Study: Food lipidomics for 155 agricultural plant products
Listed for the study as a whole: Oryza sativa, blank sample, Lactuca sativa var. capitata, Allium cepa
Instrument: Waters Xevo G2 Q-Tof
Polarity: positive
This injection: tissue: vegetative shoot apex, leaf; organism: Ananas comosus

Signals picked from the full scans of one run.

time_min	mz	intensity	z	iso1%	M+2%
10.22	716.7269	5.5e2	-	-	-
10.23	149.9317	1.5e3	-	-	-
10.23	909.8557	8.2e2	-	-	-
10.23	167.0320	5.6e2	-	-	-
10.23	427.3740	4.7e2	-	-	-
10.23	858.7439	4.3e2	-	-	-
10.23	873.5482	4.0e2	-	-	-
10.23	391.2824	1.9e3	-	-	-
10.23	111.0921	1.3e3	-	-	-
10.23	1014.9367	3.9e2	-	-	-
10.23	147.9288	1.3e3	-	-	-
10.23	886.8454	8.1e2	-	-	-
10.23	128.1079	5.8e2	-	-	-
10.23	714.4942	5.1e2	-	-	-
10.23	733.5779	4.9e2	-	-	-
10.24	301.2182	5.7e2	-	-	-
10.24	427.3853	4.9e2	-	-	-
10.24	950.8373	1.4e3	-	-	-
10.25	391.2886	1.0e3	-	-	-
10.25	909.8659	6.6e2	-	-	-
10.25	171.1512	4.5e2	-	-	-
10.25	898.8332	1.4e3	1	65	-
10.25	716.5210	3.8e2	-	-	-
10.26	149.0239	1.0e3	-	-	-
10.26	976.8942	5.4e2	-	-	-
10.26	139.1241	4.7e2	-	-	-
10.27	953.8716	5.4e2	-	-	-
10.27	129.1002	4.8e2	-	-	-
10.27	151.1228	4.7e2	-	-	-
10.27	908.8778	7.1e2	-	-	-
10.27	951.8608	1.0e3	-	-	-
10.27	1012.9274	8.7e2	1	38	-
10.27	1576.4253	6.1e2	-	-	-
10.27	128.1080	6.0e2	-	-	-
10.27	934.9093	4.4e2	-	-	-
10.27	1051.9321	3.6e2	-	-	-
10.27	114.0940	3.5e2	-	-	-
10.28	795.7760	1.1e3	1	70	40
10.28	935.8986	8.6e2	-	-	-
10.28	279.1635	4.2e2	-	-	-
10.28	1575.4470	6.9e2	-	-	-
10.28	1573.4621	4.4e2	-	-	-
10.29	913.8593	1.2e3	-	-	-
10.29	1181.0397	3.6e2	-	-	-
10.29	908.8442	7.8e2	-	-	-
10.29	392.2900	5.7e2	-	-	-
10.29	1572.4273	5.3e2	1	135	-
10.29	183.1518	5.0e2	-	-	-
10.29	692.5291	4.7e2	-	-	-
10.30	1010.9100	2.1e3	1	76	-
10.30	934.8706	1.3e3	-	-	-
10.30	1574.4214	1.1e3	-	-	-
10.30	1166.8225	7.9e2	-	-	-
10.30	156.1413	4.6e2	-	-	-
10.30	912.8535	1.9e3	-	-	-
10.30	857.7288	6.6e2	-	-	-
10.30	1575.4691	4.5e2	-	-	-
10.30	976.9136	4.1e2	-	-	-
10.31	794.7758	1.8e3	-	-	-
10.31	188.9594	8.4e2	-	-	-
10.31	1578.4233	7.4e2	-	-	-
10.31	207.1603	4.6e2	-	-	-
10.31	169.1360	1.2e3	-	-	-
10.31	1167.3140	4.6e2	-	-	-
10.31	972.8869	7.9e2	-	-	-
10.31	960.8955	7.4e2	-	-	-
10.31	149.9345	6.7e2	-	-	-
10.31	935.8638	4.2e2	-	-	-
10.32	972.9127	7.3e2	-	-	-
10.32	954.9145	4.5e2	-	-	-
10.32	690.5108	4.4e2	-	-	-
10.32	934.9051	4.2e2	-	-	-
10.32	913.8433	8.7e2	-	-	-
10.32	409.3730	4.9e2	-	-	-
10.32	1572.4538	4.4e2	-	-	-
10.33	183.1481	5.8e2	-	-	-
10.33	1012.9103	4.4e2	-	-	-
10.33	796.7828	8.0e2	-	-	-
10.33	872.5857	6.8e2	-	-	-
10.33	1574.4499	5.1e2	-	-	-
10.33	961.9099	3.8e2	-	-	-
10.33	873.5778	3.7e2	-	-	-
10.34	114.0900	3.5e2	-	-	-
10.35	767.6768	4.0e2	-	-	-
10.35	167.0357	3.9e2	-	-	-
10.35	922.8506	3.5e2	-	-	-
10.35	758.5734	5.5e2	-	-	-
10.35	151.1196	3.8e2	-	-	-
10.35	1166.3333	5.5e2	-	-	-
10.35	716.5188	4.0e2	-	-	-
10.36	1039.9557	5.8e2	-	-	-
10.36	1013.9453	5.0e2	1	50	-
10.36	999.9132	2.0e3	1	45	-
10.36	960.8819	8.4e2	-	-	-
10.36	1026.9427	4.2e2	-	-	-
10.36	873.5738	3.7e2	-	-	-
10.37	1040.9506	7.0e2	1	72	-
10.37	858.7237	3.9e2	-	-	-
10.37	171.1476	5.5e2	-	-	-
10.37	1574.4248	5.2e2	-	-	-
10.37	129.0995	5.0e2	-	-	-
10.38	427.3827	4.5e2	1	44	-
10.39	149.0248	1.0e3	-	-	-
10.39	913.8432	8.3e2	-	-	-
10.39	190.9585	1.1e3	-	-	-
10.39	927.8462	9.4e2	-	-	-
10.39	427.3692	4.9e2	-	-	-
10.39	690.5070	4.9e2	-	-	-
10.39	934.8528	4.2e2	-	-	-
10.40	872.5696	1.0e3	-	-	-
10.40	1001.9287	6.9e2	-	-	-
10.40	301.2131	5.8e2	-	-	-
10.43	1002.9200	9.3e2	-	-	-
10.43	1030.9356	3.7e2	-	-	-
10.44	1168.3152	5.4e2	-	-	-
10.44	922.8875	4.4e2	-	-	-
10.44	989.9290	4.2e2	-	-	-
10.45	956.8829	1.4e3	1	38	-
10.45	900.8313	6.8e2	1	64	-
10.45	714.5089	6.1e2	-	-	-
10.45	930.8809	5.8e2	-	-	-
10.45	949.8926	3.7e2	-	-	-
10.47	891.7895	1.1e3	-	-	-
10.47	1326.0846	1.1e3	-	-	-
10.47	1362.1730	7.8e2	-	-	-
10.47	979.7063	7.6e2	-	-	-
10.47	1327.1044	7.3e2	-	-	-
10.47	1003.9330	6.0e2	-	-	-
10.47	716.5155	4.7e2	-	-	-
10.47	847.8344	4.6e2	-	-	-
10.48	613.5667	2.2e3	1	52	20
10.48	955.9006	1.8e3	-	-	-
10.48	940.8788	1.3e3	1	60	-
10.48	1363.1791	1.3e3	1	86	-
10.48	630.5970	1.1e3	-	-	-
10.48	631.5917	7.9e2	-	-	-
10.48	983.8850	6.2e2	-	-	-
10.48	933.7733	5.5e2	1	36	-
10.48	128.1072	5.0e2	-	-	-
10.48	808.7699	4.8e2	-	-	-
10.50	1004.7191	2.1e3	1	45	-
10.50	917.8097	1.1e3	-	-	-
10.50	926.8668	7.5e2	-	-	-
10.50	147.9366	6.2e2	-	-	-
10.50	988.8931	4.8e2	-	-	-
10.52	982.8919	6.0e2	-	-	-
10.52	111.0902	5.8e2	-	-	-
10.52	857.7164	4.6e2	-	-	-
10.52	183.1495	4.5e2	-	-	-
10.53	930.9078	4.2e2	-	-	-
10.53	691.4992	4.2e2	-	-	-
10.55	149.0283	9.2e2	-	-	-
10.55	188.9612	6.8e2	-	-	-
10.55	691.5083	4.1e2	-	-	-
10.56	948.8906	8.3e2	-	-	-
10.57	978.8819	7.1e2	-	-	-
10.57	1004.7458	6.3e2	-	-	-
10.57	863.8545	1.3e3	-	-	-
10.57	171.1487	5.7e2	-	-	-
10.57	949.8790	4.6e2	-	-	-
10.57	922.8723	3.8e2	-	-	-
10.57	862.8463	1.0e3	-	-	-
10.58	147.9330	1.5e3	-	-	-
10.58	862.8579	1.3e3	-	-	-
10.58	846.8344	4.2e2	-	-	-
10.58	129.1065	3.9e2	-	-	-
10.58	954.8916	9.9e2	-	-	-
10.58	149.0212	9.2e2	-	-	-
10.58	940.8865	5.7e2	-	-	-
10.59	392.2919	5.2e2	-	-	-
10.59	863.8677	5.0e2	-	-	-
10.60	938.8644	7.6e2	-	-	-
10.60	873.5673	7.0e2	-	-	-
10.60	128.1112	5.2e2	-	-	-
10.60	845.8114	3.9e2	-	-	-
10.60	155.1164	3.8e2	-	-	-
10.60	1055.9648	3.6e2	-	-	-
10.60	978.9203	3.6e2	-	-	-
10.60	978.9005	7.5e2	1	95	-
10.60	114.0935	4.4e2	-	-	-
10.60	301.2184	7.0e2	-	-	-
10.60	979.9219	4.0e2	-	-	-
10.61	1013.9262	2.0e3	-	-	-
10.61	1028.9513	4.2e2	-	-	-
10.61	1053.9652	6.4e2	-	-	-
10.61	986.8886	4.4e2	-	-	-
10.61	199.1655	4.2e2	-	-	-
10.62	129.1032	4.7e2	-	-	-
10.62	1014.9263	8.3e2	-	-	-
10.62	955.8972	7.2e2	-	-	-
10.62	392.2841	6.3e2	-	-	-
10.62	976.8924	3.5e2	-	-	-
10.63	1012.9321	2.2e3	-	-	-
10.63	718.7329	7.6e2	-	-	-
10.63	975.9052	7.3e2	-	-	-
10.63	155.1197	4.4e2	-	-	-
10.63	1054.9616	4.3e2	1	62	-
10.63	128.1114	4.3e2	-	-	-
10.64	188.9583	9.8e2	-	-	-
10.64	1016.9477	4.4e2	-	-	-
10.64	863.8221	3.6e2	-	-	-
10.64	149.9346	1.2e3	-	-	-
10.64	190.9586	8.7e2	-	-	-
10.64	392.2930	6.2e2	-	-	-
10.64	1167.3183	5.2e2	1	72	-
10.64	167.0369	4.5e2	-	-	-
10.65	279.1474	4.5e2	-	-	-
10.65	1012.9175	1.8e3	-	-	-
10.65	889.8595	1.0e3	1	46	-
10.65	206.1559	4.5e2	-	-	-
10.65	937.8962	4.2e2	-	-	-
10.66	125.1092	5.4e2	-	-	-
10.66	103.1131	4.2e2	-	-	-
10.66	974.9200	1.5e3	-	-	-
10.66	170.1265	1.1e3	-	-	-
10.66	976.9070	5.1e2	-	-	-
10.66	1014.9290	4.9e2	-	-	-
10.67	1167.8003	4.0e2	-	-	-
10.67	279.1620	3.9e2	-	-	-
10.67	1016.9634	3.8e2	-	-	-
10.67	822.7587	3.5e2	-	-	-
10.67	974.9022	2.2e3	-	-	-
10.67	916.8586	7.8e2	-	-	-
10.67	872.5605	7.8e2	-	-	-
10.67	885.5460	4.9e2	-	-	-
10.67	902.7955	4.5e2	-	-	-
10.68	1168.8274	7.2e2	-	-	-
10.68	1015.9359	5.7e2	-	-	-
10.68	903.8807	3.7e2	-	-	-
10.68	900.8378	2.0e3	-	-	-
10.68	714.4924	4.4e2	-	-	-
10.68	888.8604	1.0e3	-	-	-
10.68	139.1208	8.7e2	-	-	-
10.68	155.1132	4.8e2	-	-	-
10.69	975.9010	1.2e3	-	-	-
10.69	1042.9574	4.0e2	-	-	-
10.69	917.8685	3.7e2	-	-	-
10.69	914.8556	1.4e3	-	-	-
10.69	902.8388	8.5e2	-	-	-
10.69	890.8501	3.5e2	-	-	-
10.70	964.7016	5.8e2	1	87	-
10.71	915.8684	1.4e3	1	72	-
10.71	937.9055	5.5e2	-	-	-
10.71	1002.8922	4.4e2	-	-	-
10.71	871.5724	1.5e3	-	-	-
10.71	129.1020	4.8e2	-	-	-
10.71	183.1487	4.4e2	-	-	-
10.71	822.7856	4.3e2	-	-	-
10.71	927.8709	3.9e2	-	-	-
10.72	888.8416	1.1e3	-	-	-
10.72	915.8504	9.8e2	-	-	-
10.72	936.9071	5.6e2	-	-	-
10.72	716.5227	4.3e2	-	-	-
10.72	1167.8398	3.8e2	-	-	-
10.72	170.1306	1.3e3	-	-	-
10.72	914.8738	1.2e3	-	-	-
10.72	1210.0918	7.0e2	-	-	-
10.72	128.1086	6.5e2	-	-	-
10.72	1041.9616	4.0e2	-	-	-
10.72	575.5143	3.9e2	-	-	-
10.72	955.9106	3.8e2	-	-	-
10.73	876.8613	7.7e2	-	-	-
10.73	900.8496	1.6e3	1	74	-
10.73	151.1229	4.3e2	-	-	-
10.73	965.7227	4.1e2	-	-	-
10.73	171.1426	3.5e2	-	-	-
10.74	962.9314	8.9e2	-	-	-
10.74	1217.9304	4.7e2	1	112	-
10.74	877.8371	5.4e2	-	-	-
10.75	1127.0566	1.9e3	-	-	-
10.75	155.1206	3.6e2	-	-	-
10.75	926.8524	6.0e2	-	-	-
10.76	279.1584	7.8e2	-	-	-
10.76	979.8652	7.0e2	-	-	-
10.76	1129.0442	4.2e2	1	61	-
10.76	142.1192	3.7e2	-	-	-
10.76	936.8948	1.0e3	-	-	-
10.76	916.8561	6.2e2	-	-	-
10.76	183.1545	4.8e2	-	-	-
10.76	977.8989	4.1e2	-	-	-
10.76	207.1615	4.0e2	-	-	-
10.76	171.1544	4.0e2	-	-	-
10.76	880.8124	3.6e2	-	-	-
10.76	885.5585	3.6e2	-	-	-
10.77	927.8579	4.8e2	-	-	-
10.77	917.8793	3.8e2	-	-	-
10.77	962.9100	1.5e3	-	-	-
10.77	1129.0766	7.4e2	-	-	-
10.77	744.7568	4.8e2	-	-	-
10.77	902.8609	3.8e2	-	-	-
10.77	1019.8901	3.6e2	-	-	-
10.77	125.1097	5.0e2	-	-	-
10.77	955.9156	4.3e2	-	-	-
10.77	822.7753	3.9e2	-	-	-
10.78	169.1349	1.1e3	-	-	-
10.78	171.1368	5.1e2	-	-	-
10.78	301.2152	4.6e2	-	-	-
10.78	170.1317	1.1e3	-	-	-
10.78	978.8669	7.5e2	-	-	-
10.78	1003.9193	3.6e2	-	-	-
10.79	167.0373	9.1e2	-	-	-
10.79	427.3775	6.7e2	-	-	-
10.79	171.1504	4.4e2	-	-	-
10.79	690.5066	7.3e2	-	-	-
10.79	139.1235	5.5e2	-	-	-
10.79	862.8441	5.2e2	-	-	-
10.79	823.7943	3.6e2	-	-	-
10.80	1004.9382	3.9e2	-	-	-
10.81	875.8246	5.6e2	-	-	-
10.81	151.1260	4.4e2	-	-	-
10.81	207.1585	4.0e2	-	-	-
10.81	988.9173	5.7e2	-	-	-
10.81	716.5176	3.7e2	-	-	-
10.82	128.1051	3.9e2	-	-	-
10.82	989.9312	6.2e2	1	56	50
10.82	822.7359	4.0e2	-	-	-
10.83	744.7678	4.2e2	-	-	-
10.83	392.2845	4.9e2	-	-	-
10.83	125.1103	4.0e2	-	-	-
10.83	823.8082	4.0e2	-	-	-
10.84	1026.9340	6.9e2	-	-	-
10.84	822.8105	5.8e2	-	-	-
10.85	978.9015	1.6e3	1	60	30
10.85	279.1632	6.2e2	-	-	-
10.86	1000.9247	6.2e2	-	-	-
10.86	1029.9510	5.1e2	-	-	-
10.86	1002.9625	3.7e2	-	-	-
10.88	1019.9122	3.9e2	-	-	-
10.88	188.9559	7.4e2	-	-	-
10.88	950.9134	4.5e2	-	-	-
10.88	149.0255	8.7e2	-	-	-
10.89	427.3810	7.8e2	-	-	-
10.89	690.5014	6.5e2	-	-	-
10.90	392.2832	1.0e3	-	-	-
10.90	1026.9467	5.5e2	-	-	-
10.90	962.9184	3.6e2	-	-	-
10.90	872.5681	8.5e2	-	-	-
10.90	199.1678	4.5e2	-	-	-
10.91	988.9249	1.8e3	1	71	-
10.92	170.1292	1.2e3	-	-	-
10.92	1209.1085	4.4e2	-	-	-
10.92	871.5711	1.4e3	-	-	-
10.92	190.9584	8.7e2	-	-	-
10.92	718.5142	3.8e2	-	-	-
10.93	1014.9199	4.2e2	-	-	-
10.93	1030.9790	6.3e2	-	-	-
10.93	171.1455	4.8e2	-	-	-
10.93	1029.9690	3.6e2	-	-	-
10.94	956.8853	1.2e3	-	-	-
10.94	139.1230	6.0e2	-	-	-
10.94	1017.9632	4.1e2	-	-	-
10.94	183.1469	4.0e2	-	-	-
10.94	1031.9659	5.2e2	-	-	-
10.94	125.1080	5.1e2	-	-	-
10.94	1006.7399	4.9e2	-	-	-
10.94	950.8779	4.5e2	1	47	-
10.94	990.8943	4.1e2	-	-	-
10.95	129.1037	6.1e2	-	-	-
10.95	158.1571	4.2e2	-	-	-
10.95	183.1503	3.9e2	-	-	-
10.95	941.8710	1.3e3	1	54	-
10.95	1015.9490	1.1e3	1	46	-
10.95	1029.9439	5.8e2	-	-	-
10.95	151.1234	4.1e2	-	-	-
10.95	171.1317	8.6e2	-	-	-
10.95	690.5213	3.8e2	-	-	-
10.95	761.5855	3.8e2	-	-	-
10.95	139.0447	3.6e2	-	-	-
10.96	956.9013	2.0e3	1	64	13
10.97	301.2154	5.3e2	-	-	-
10.97	955.8932	1.9e3	-	-	-
10.97	1005.7299	1.8e3	1	60	-
10.97	1014.9381	1.7e3	-	-	-
10.97	871.5731	1.2e3	1	80	-
10.97	988.9111	7.5e2	-	-	-
10.97	981.9084	6.4e2	-	-	-
10.97	944.9070	5.3e2	-	-	-
10.97	928.8950	4.2e2	-	-	-
10.97	171.1505	3.9e2	-	-	-
10.98	1004.7390	9.8e2	-	-	-
10.99	980.8784	4.2e2	-	-	-
11.00	1003.7494	1.1e3	-	-	-
11.00	970.8960	5.0e2	-	-	-
11.00	958.8931	4.2e2	-	-	-
11.00	169.1339	9.9e2	-	-	-
11.00	917.8754	7.8e2	-	-	-
11.01	167.0347	5.3e2	-	-	-
11.01	1003.7334	6.4e2	-	-	-
11.01	977.9348	5.4e2	-	-	-
11.02	950.8824	4.2e2	-	-	-
11.02	1029.9617	4.2e2	-	-	-
11.02	1056.9684	3.7e2	-	-	-
11.03	207.1605	4.9e2	-	-	-
11.03	871.5275	4.3e2	-	-	-
11.03	1014.9611	4.5e2	-	-	-
11.05	872.5857	8.4e2	-	-	-
11.05	955.9170	5.8e2	-	-	-
11.05	917.8724	4.3e2	-	-	-
11.05	985.9039	3.8e2	-	-	-
11.06	248.1678	4.9e2	-	-	-
